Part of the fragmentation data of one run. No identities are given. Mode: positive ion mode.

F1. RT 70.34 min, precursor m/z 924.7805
(437.395, 10); (439.395, 25); (463.390, 11); (465.427, 12); (467.354, 59); (483.383, 21); (491.374, 11); (493.408, 43); (509.386, 40); (521.448, 7); (549.507, 11); (575.528, 7); (576.739, 8); (577.563, 100); (579.530, 11); (593.525, 15); (605.574, 20); (653.576, 23); (719.669, 10); (722.685, 10); (736.992, 10); (737.703, 66); (747.668, 13); (748.690, 12); (765.640, 34); (766.689, 22); (810.722, 7); (906.929, 8)

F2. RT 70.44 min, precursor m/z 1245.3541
(580.547, 37); (581.673, 30); (593.884, 13); (608.815, 18); (609.801, 19); (611.527, 11); (620.448, 12); (640.449, 39); (652.042, 13); (664.921, 22); (665.823, 63); (671.388, 11); (678.840, 39); (679.939, 100); (685.832, 12); (831.982, 21); (843.158, 12); (849.944, 11); (861.009, 17); (921.273, 18); (1069.245, 14); (1083.291, 13); (1125.217, 17); (1185.322, 12); (1190.174, 14); (1209.345, 18); (1227.215, 54); (1228.331, 12)

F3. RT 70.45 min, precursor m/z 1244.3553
(394.335, 7); (530.854, 6); (561.690, 6); (576.461, 7); (580.689, 29); (594.908, 7); (608.658, 15); (634.506, 6); (636.825, 28); (639.085, 15); (662.755, 8); (664.792, 92); (678.805, 100); (683.703, 7); (692.774, 16); (796.642, 9); (937.584, 8); (959.853, 7); (995.523, 8); (1020.201, 6); (1038.086, 7); (1066.197, 6); (1155.965, 9); (1184.179, 36); (1185.132, 7); (1206.357, 9); (1226.055, 31); (1227.261, 22)

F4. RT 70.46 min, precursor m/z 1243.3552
(447.503, 9); (462.666, 13); (535.744, 9); (579.583, 9); (606.856, 16); (614.643, 11); (622.788, 11); (623.744, 11); (634.600, 22); (636.881, 10); (637.791, 25); (638.710, 12); (640.613, 21); (641.614, 20); (662.840, 29); (663.925, 24); (690.889, 14); (855.921, 10); (1108.952, 10); (1131.360, 9); (1180.728, 9); (1183.059, 16); (1184.101, 8); (1208.446, 18); (1215.944, 15); (1225.342, 100); (1226.332, 33); (1234.198, 9)

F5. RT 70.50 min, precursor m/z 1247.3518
(267.195, 28); (544.698, 13); (581.956, 19); (604.753, 16); (607.533, 30); (613.628, 15); (625.633, 15); (665.970, 38); (666.991, 20); (680.897, 53); (697.877, 19); (807.875, 12); (835.879, 12); (949.873, 15); (962.876, 26); (981.340, 12); (1009.148, 20); (1060.132, 20); (1064.164, 16); (1089.150, 24); (1145.268, 22); (1149.409, 17); (1158.386, 19); (1193.294, 19); (1212.735, 12); (1215.485, 21); (1229.453, 100); (1230.391, 45)

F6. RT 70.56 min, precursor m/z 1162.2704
(581.025, 51); (581.734, 100); (582.469, 57); (583.499, 3)

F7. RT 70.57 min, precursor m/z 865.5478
(339.995, 13); (375.459, 2); (473.492, 62); (491.499, 100); (846.952, 5); (848.014, 9); (848.664, 7)

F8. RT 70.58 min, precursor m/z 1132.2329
(127.065, 6); (162.973, 6); (202.848, 6); (270.902, 6); (296.330, 29); (390.979, 7); (423.921, 8); (552.605, 100); (575.600, 8); (580.636, 86); (640.854, 8); (658.340, 7); (740.538, 7); (758.285, 6); (944.287, 7); (1098.043, 7); (1107.460, 7); (1119.471, 9)

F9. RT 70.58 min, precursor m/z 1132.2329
(552.725, 93); (553.587, 15); (580.742, 100); (581.570, 17)

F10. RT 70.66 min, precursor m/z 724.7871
(688.974, 11); (689.854, 20); (706.839, 100); (707.793, 7); (724.788, 18)

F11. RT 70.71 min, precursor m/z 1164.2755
(580.773, 17); (581.744, 73); (582.667, 100); (583.624, 72); (584.645, 18)

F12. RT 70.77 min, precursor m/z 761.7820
(95.085, 3); (97.101, 2); (109.101, 5); (123.116, 5); (124.999, 3); (137.132, 2); (184.072, 100); (185.076, 14); (257.151, 2); (509.219, 2); (743.785, 4)

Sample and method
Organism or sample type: Homo sapiens
Mass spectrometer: LTQ Orbitrap Velos
Extract: MPLEx chloroform phase (lipids)
Material: primary human microvascular endothelial cells
Method: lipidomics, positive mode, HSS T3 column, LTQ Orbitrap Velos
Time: 48 h
Treatment: icMERS-CoV infection
Data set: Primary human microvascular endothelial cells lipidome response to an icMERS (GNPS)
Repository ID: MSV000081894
